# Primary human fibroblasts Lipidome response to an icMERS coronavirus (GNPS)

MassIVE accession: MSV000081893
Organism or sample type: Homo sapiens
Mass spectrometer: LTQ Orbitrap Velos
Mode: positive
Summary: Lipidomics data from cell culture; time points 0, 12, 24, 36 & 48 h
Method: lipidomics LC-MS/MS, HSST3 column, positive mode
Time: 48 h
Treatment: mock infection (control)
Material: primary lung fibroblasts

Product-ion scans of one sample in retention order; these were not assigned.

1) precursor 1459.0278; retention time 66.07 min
strong (>30%): 679.5740 858.8311 867.6067 885.6725 893.5653 1398.8091 1440.3799 1441.3765
medium (5-30%): 662.6962 805.0620 810.5369 851.8655 853.6788 868.6008 871.6621 911.9259 919.7596 1120.3898 1192.0316 1357.0725 1387.4147 1427.5668

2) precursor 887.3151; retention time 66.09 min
strong (>30%): 184.0729
medium (5-30%): 185.0764 186.0779
weak (<5%): 100.9452 109.1014 123.1162 124.9994 126.9467 137.1315 277.0956 283.0201 325.1802 407.2571 415.6702 419.3927 494.9917 515.8000 768.7703 827.5265 835.0374 868.8654

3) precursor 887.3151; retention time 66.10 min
strong (>30%): 827.8904 869.0216 869.9943
medium (5-30%): 184.0058 577.6954 619.8171 631.7535 702.9026 775.0620 799.7659 813.2623 826.7159 828.9281 829.9314 831.7791 841.0956 843.7180 845.0121 852.0846 855.9167 857.8925 871.0315

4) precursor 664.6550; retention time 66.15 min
strong (>30%): 609.5306 647.7696
medium (5-30%): 548.6868 553.4478 607.8073 608.6590 629.7331 630.6597 646.8643 648.6723
weak (<5%): 245.1727 337.3064 352.4008 365.3102 552.4867 591.7557 605.6817 606.7120 619.7358 620.7336 623.6651 637.6718

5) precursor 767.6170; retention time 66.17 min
strong (>30%): 626.6162 711.6458 749.7582
medium (5-30%): 184.0431 457.3499 513.3309 539.4221 586.8102 587.7701 627.4807 636.7666 693.6733 707.7766 708.7247 709.7555 710.6603 724.6475 748.8351 750.6813
weak (<5%): 264.2845 441.3134 625.6000

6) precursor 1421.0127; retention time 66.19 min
strong (>30%): 825.0571 848.7305 1360.2231 1362.7598 1385.3481 1388.5078 1403.3589
medium (5-30%): 574.2686 780.6351 796.7596 813.4004 814.8864 830.6631 844.5515 846.5288 858.7957 871.1508 871.7760 887.0800 1193.1932 1376.2634 1402.4377

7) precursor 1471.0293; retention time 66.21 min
strong (>30%): 603.9066 838.0253 850.6971 869.6809 871.5702 875.5696 876.6587 877.5299 878.6603 879.6506 895.7355 897.6044 898.6152 1241.3652 1417.8939 1435.2532 1453.8816
medium (5-30%): 842.6580 860.9528 870.6963 1066.3010 1256.2322

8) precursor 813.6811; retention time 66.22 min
strong (>30%): 184.0349 795.8514
weak (<5%): 185.0479 208.0031 547.8160 548.6483 606.7481 628.6827 696.8708 726.7509 753.8408 754.7402 755.8250 795.1753 796.8671

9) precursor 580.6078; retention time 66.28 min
strong (>30%): 314.3709 562.7460
medium (5-30%): 282.3528 296.3694 310.3755 520.7048 545.7526 561.7775 563.7076
weak (<5%): 239.2496 254.3035 298.3665 534.5480 544.7653

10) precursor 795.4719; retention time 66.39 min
strong (>30%): 403.4254 421.4752 777.8280
medium (5-30%): 184.1137 264.2941 340.0809 614.7738 615.7207 632.7853 654.6888 735.6113 736.7898 738.8304 739.7201 776.8333 778.5399
weak (<5%): 265.2884 616.8037 617.9285 633.7168 669.5347 711.6255

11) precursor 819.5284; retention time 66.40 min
strong (>30%): 184.0602 321.9817 634.7316 800.9569 801.9271 802.7189
medium (5-30%): 185.0244 186.1493 305.3674 349.4135 462.3116 552.7559 563.3750 632.8913 633.8080 678.8345 758.9408 759.8927 760.7207 763.8286
weak (<5%): 606.6744 787.8427

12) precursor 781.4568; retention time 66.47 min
strong (>30%): 407.4612
medium (5-30%): 340.1232 392.4773 656.8195 721.6823 722.6841 725.7156 762.8815 763.8391 764.5767
weak (<5%): 184.0688 293.3590 388.7811 390.4635 393.4219 420.4826 421.4752 639.6859 640.7919 650.8978 724.7935 746.8406

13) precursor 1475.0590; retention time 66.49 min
strong (>30%): 850.6956 853.6559 854.5991 855.6444 871.6544 872.6506 873.6436 874.5902 875.6036 876.6294 881.6720 882.5652 897.6915 898.7278 899.6606 900.6788
medium (5-30%): 575.5853 600.6655 601.7120 878.7097 879.5895 880.5254

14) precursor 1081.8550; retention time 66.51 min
strong (>30%): 473.3496
medium (5-30%): 109.1014 129.0097 184.0732 203.0122 223.0911 253.9292 262.3056 297.0238 346.2121 380.3853 445.3170 474.3598 501.3763 569.7376 577.5168 605.5562 724.6373 740.1305 800.8423 827.1431 1054.3655

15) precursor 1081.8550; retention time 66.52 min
strong (>30%): 445.3869 473.5063 605.8173 606.7565 781.6686 1021.9818 1063.0857 1064.0623
medium (5-30%): 433.3697 474.5114 475.5064 477.4644 491.5332 505.5722 539.2363 577.1321 603.7189 669.5782 1020.5627 1024.2273 1050.1173 1065.0623

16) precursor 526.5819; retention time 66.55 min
strong (>30%): 507.8024
medium (5-30%): 508.8380

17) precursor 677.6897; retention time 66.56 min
strong (>30%): 659.7988 660.8073
medium (5-30%): 546.6465 617.7207 618.7152 619.8365 620.8990 621.7270 641.7516 642.7142 649.7166 658.8281
weak (<5%): 393.3701 410.6735 425.4877 601.6046 603.6964 616.9534 631.9014 643.8655 645.7517 646.9956

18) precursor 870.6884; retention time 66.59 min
strong (>30%): 184.0200 729.8201
medium (5-30%): 685.7300 810.8793 811.8392 851.9822 852.9517
weak (<5%): 588.1086 606.6475 634.7185 758.8672 782.8916 808.0240 809.9320 812.9723 825.0269 827.0474 827.8134 834.9844 837.6932 838.9792 853.9667

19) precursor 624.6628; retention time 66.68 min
strong (>30%): 368.4423 606.7866
medium (5-30%): 267.2673 268.2896 282.3101 296.3583 300.3346 323.3730 324.3824 352.4223 568.6408 578.7581 588.7797 605.7725 607.7328
weak (<5%): 325.3973 338.3913

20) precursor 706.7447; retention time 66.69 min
strong (>30%): 184.0745 688.8433 689.8160
medium (5-30%): 565.7157 580.5261 646.8330 648.8639 687.8766
weak (<5%): 369.4498 579.5317 590.7068 614.8025 632.8526 633.7950 643.7906 647.7990 660.8689 663.7327 670.8320 671.8296 672.9165 674.8572

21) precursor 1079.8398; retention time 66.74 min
strong (>30%): 473.4803 555.0143 779.6907 1048.0942 1062.1412
medium (5-30%): 474.4068 475.5067 487.5139 491.4675 505.4376 519.5150 525.7789 539.7632 540.8009 553.7550 575.6887 667.5643 891.7216 1008.0101 1020.0411 1022.0654 1061.1771

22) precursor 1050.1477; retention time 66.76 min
strong (>30%): 524.5757 525.5792 526.5825
medium (5-30%): 268.2993 269.3027 296.3304 297.3338 507.5677
weak (<5%): 270.3062 272.2943 298.3365 300.3250 301.3284 445.3183 473.3493 506.5650 508.5713

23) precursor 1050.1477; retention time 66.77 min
strong (>30%): 524.7253 525.6960 526.6592
weak (<5%): 527.4161

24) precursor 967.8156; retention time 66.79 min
strong (>30%): 683.6667 685.6846
medium (5-30%): 711.6865 907.9701 909.0597 910.0499 949.1318 950.0775 950.9633
weak (<5%): 626.6075 684.6359 686.5820 854.9325 891.8988 906.0046 906.9766 921.9478 924.0481 932.0844 932.8904 936.0521 936.7305

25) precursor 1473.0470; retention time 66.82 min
strong (>30%): 601.6823 845.7777 847.7021 852.5753 853.6901 868.8982 871.6268 873.5997 878.7712 896.7874 897.6396 899.8459 1436.5807 1455.5924
medium (5-30%): 600.7167 745.6711 854.7600 872.4456 879.6108 889.8037 913.0281 1338.1223

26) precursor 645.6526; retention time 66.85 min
strong (>30%): 627.7451
medium (5-30%): 351.3595 365.3846 379.4114 393.4258 407.4390 421.4777 435.4456 449.4684 463.5044 477.5174 491.5639 505.5981 519.5689 533.6313 547.6321 561.6255 575.6114 587.6682 589.6833 609.7314 626.9282

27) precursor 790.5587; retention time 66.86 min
strong (>30%): 605.6828
medium (5-30%): 184.0988 590.7932 649.7179 772.9075
weak (<5%): 185.0724 591.8514 605.0557 606.6100 747.5376 771.9924 773.8677

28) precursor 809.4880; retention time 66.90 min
strong (>30%): 417.5015 435.4852
medium (5-30%): 340.0455 791.8347 792.5526
weak (<5%): 181.1976 291.3610 436.4103 749.8289 750.8352 791.0303

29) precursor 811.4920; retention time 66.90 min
strong (>30%): 417.4680 419.4855 435.5089 436.5071 437.4955 751.6531 752.7366 793.9509 794.5723
medium (5-30%): 184.0946 339.9845 340.9609 341.9700 418.5038 627.7878 754.7401 792.7971
weak (<5%): 185.0682 361.4185 626.7175 628.7676 723.9966

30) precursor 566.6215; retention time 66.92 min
strong (>30%): 300.3524 548.8005 549.6851
medium (5-30%): 267.2816 281.3336 282.3435 298.3700 309.3655 310.3430 328.4031 356.4405 370.3938 536.6830 547.8805
weak (<5%): 125.0860 139.0440 153.0791 272.3071 296.3349 301.2887 327.3414 506.6590

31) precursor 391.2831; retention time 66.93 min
strong (>30%): 148.9832 279.1431
medium (5-30%): 71.0530 113.0686 166.9781 261.0042 373.3094
weak (<5%): 251.0429 279.8810 355.2807 374.2610

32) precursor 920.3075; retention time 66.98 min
strong (>30%): 184.0729 221.0839 225.0424
medium (5-30%): 149.0446 167.0551 239.0944 281.0504 295.1024 299.0609
weak (<5%): 124.9995 146.9814 147.0652 207.0320 209.0113 227.0215 285.0089 313.1129 355.0692 359.0282 369.1210 550.5915

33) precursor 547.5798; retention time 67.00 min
strong (>30%): 529.6770 530.6312
medium (5-30%): 123.1249 137.1059 151.1207 165.1815 193.1708 278.3112 295.3597 306.3483 309.3543 323.3839 337.3966 351.3940 365.4261 379.3722 393.4646 449.5148 463.5391 474.5536 491.4962 528.7869

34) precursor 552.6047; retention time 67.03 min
strong (>30%): 533.8112 534.8116

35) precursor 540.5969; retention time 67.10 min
strong (>30%): 540.5981
medium (5-30%): 521.5848
weak (<5%): 232.1691 282.3152 283.3186 296.3307 297.3340 522.5886

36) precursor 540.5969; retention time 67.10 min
strong (>30%): 521.8098
medium (5-30%): 522.8229
weak (<5%): 232.2776

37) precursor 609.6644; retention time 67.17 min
strong (>30%): 355.1117 590.7572 591.7188
medium (5-30%): 221.1370 281.0656 300.3319 371.2375 553.5268 563.6924 592.7386
weak (<5%): 267.0938 339.3274 355.8698 415.0837 538.7783 551.4460 562.8083 577.2311

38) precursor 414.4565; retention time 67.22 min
strong (>30%): 358.4304
medium (5-30%): 359.0892

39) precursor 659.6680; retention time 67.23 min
strong (>30%): 641.7401
medium (5-30%): 281.2292 309.2682 323.2973 337.2206 351.3222 365.3795 379.3651 393.4243 407.4379 435.4265 449.4260 463.4876 477.5388 491.4575 519.5231 589.6777 601.6998 603.7606 613.7479 623.7914 640.7883

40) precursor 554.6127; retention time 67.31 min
strong (>30%): 535.8671
medium (5-30%): 536.8156
weak (<5%): 298.1589

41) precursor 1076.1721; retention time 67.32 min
strong (>30%): 524.5757 525.5791 552.6066 553.6097
medium (5-30%): 296.3303 538.5908 539.5942
weak (<5%): 268.2992 297.3335 506.5638 534.5965 535.5989

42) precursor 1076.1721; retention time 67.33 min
strong (>30%): 524.7378 552.7361
medium (5-30%): 538.7639 553.5706
weak (<5%): 525.6696 551.9517

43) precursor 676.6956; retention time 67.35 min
strong (>30%): 658.7839 659.7392
medium (5-30%): 604.8141 618.8165 620.6881 640.7098 641.7296 644.7496 648.8575 657.8728
weak (<5%): 278.2859 324.3583 354.4137 364.4319 366.4167 603.7395 616.8385 630.8677 634.8107 643.7717 646.7670 660.6863

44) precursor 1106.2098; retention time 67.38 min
strong (>30%): 552.6061 553.6094 554.6127
weak (<5%): 296.3302 297.3336 535.5978

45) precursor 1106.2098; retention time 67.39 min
strong (>30%): 552.8014 553.7412 554.6627
weak (<5%): 555.5051

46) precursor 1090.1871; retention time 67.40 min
strong (>30%): 538.5909 552.6064
medium (5-30%): 296.3304 539.5944 553.6099
weak (<5%): 282.3150 520.5812 534.5976

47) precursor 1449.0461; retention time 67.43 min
strong (>30%): 574.6828 575.6210 599.8588 601.7170 602.7603 846.9050 847.6724 848.7524 850.5415 853.9161 855.7715 872.6802 873.6785 874.5947 875.6133 876.7217 897.2582 1430.6052 1431.4868
medium (5-30%): 849.7532 871.8461 1079.1361

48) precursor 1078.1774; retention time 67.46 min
strong (>30%): 524.5760 525.5795 526.5827 552.6068 553.6100 554.6133
medium (5-30%): 296.3303
weak (<5%): 268.2994 269.3032 297.3340 298.3365 473.3503 507.5683 535.6004 555.6088

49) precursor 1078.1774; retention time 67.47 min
strong (>30%): 524.7119 525.6994 526.6655 552.7670 553.7186 554.6842
weak (<5%): 527.3874

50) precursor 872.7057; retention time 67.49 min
strong (>30%): 184.0475
medium (5-30%): 687.7533 812.9185 813.8793 854.0282 855.0029
weak (<5%): 184.8678 504.5570 569.6322 570.6310 590.7177 608.6127 616.7084 617.5580 618.6327 634.7534 731.8744 812.0475 814.8704 837.1058 841.0128 856.0205

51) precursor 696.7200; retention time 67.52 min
strong (>30%): 678.8416
medium (5-30%): 368.4242 551.7674 564.8128 565.7454 579.8267 583.6145 633.9128 636.7064 638.7276 643.8196 650.7746 660.9866 661.8077 662.9214 677.8260 679.7372
weak (<5%): 613.8306 625.8751 631.8063 639.7958 664.7971

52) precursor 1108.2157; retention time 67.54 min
strong (>30%): 553.6094 554.6127 555.6163
medium (5-30%): 552.6063 556.6187
weak (<5%): 296.3293 297.3339 298.3373 426.4627 535.5965 536.6042

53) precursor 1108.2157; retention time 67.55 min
strong (>30%): 553.7843 554.7377 555.7098
medium (5-30%): 552.7949 556.6984

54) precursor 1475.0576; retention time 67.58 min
strong (>30%): 602.6278 850.7484 855.7151 871.4930 872.8179 873.6914 874.6758 875.6512 876.6632 881.6896 898.6665 899.8263 900.7482 901.7235 922.8933 924.0739 1457.8049
medium (5-30%): 599.6820 601.7264 854.7439 897.5833 1456.2734

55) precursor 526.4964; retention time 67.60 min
strong (>30%): 526.4968
weak (<5%): 268.2993 269.3029 296.3307 297.3339 507.5694 511.4708

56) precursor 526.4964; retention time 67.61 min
strong (>30%): 507.6599 508.6645
medium (5-30%): 297.3594

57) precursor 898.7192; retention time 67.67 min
strong (>30%): 184.0268 880.0132 880.9969
medium (5-30%): 475.5074 476.4655 613.6483 614.6951 615.7685 616.6293 634.6149 713.7467 785.8134 786.8234 838.8456 839.7870 840.9020 854.8483 881.9158
weak (<5%): 184.8538 784.9606 811.9156 837.9265

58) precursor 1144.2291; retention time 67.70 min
strong (>30%): 552.7409 592.7345 759.7755 1112.1538 1126.1074
medium (5-30%): 385.3425 532.4844 533.4327 539.4710 561.6077 594.7408 661.7340 679.8334 891.7085 983.0015 1072.1094 1084.1713
weak (<5%): 517.4929 553.6014 760.6091 831.7975 1126.9080

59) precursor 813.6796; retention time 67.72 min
strong (>30%): 184.0202 795.8832
medium (5-30%): 207.9598 628.6462 795.0624 796.9843
weak (<5%): 185.0080 606.6996 627.6318 715.6825 725.7095 726.6025 753.8318 754.7235 755.7347 757.8650 767.9313 769.9047 770.8256 778.0171 781.9706 783.9843

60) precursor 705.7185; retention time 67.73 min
strong (>30%): 686.8987 687.8485
medium (5-30%): 184.0688 398.4372 564.7452 574.6913 579.3554 645.7321 647.7748 669.8721 688.8393
weak (<5%): 392.4743 393.3893 580.4981 617.7831 644.8247 646.7657 649.7455 659.7972 660.9393 669.1971 670.7774

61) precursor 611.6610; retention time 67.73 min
strong (>30%): 355.0693 356.0696
medium (5-30%): 121.1006 149.0447 191.1790 221.0839 222.0844 239.0945 240.0947 281.0504 282.0502 285.0089 286.0089 299.0608 300.0617 301.3286 401.9840 416.0365 419.9941
weak (<5%): 163.1475 177.1634 302.3324

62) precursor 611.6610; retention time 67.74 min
strong (>30%): 355.1027 356.0878 357.1141
medium (5-30%): 221.0652 281.0439 300.3660 301.3132 372.2420 547.6901 578.2587 579.2202 592.8207 593.8113 594.7547
weak (<5%): 191.1358 222.0426 282.0528 302.3492 371.0446 373.3310 553.4385 555.5888

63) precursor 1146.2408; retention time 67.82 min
strong (>30%): 552.7364 594.7704
medium (5-30%): 593.7996 759.8029 1114.0938 1128.1094
weak (<5%): 300.3306 519.5977 534.5677 538.8741 553.8552 585.6196 592.7218 595.8854 608.7991 622.7959 760.8961 761.8649 893.9460 1074.1377 1086.2363 1129.1155
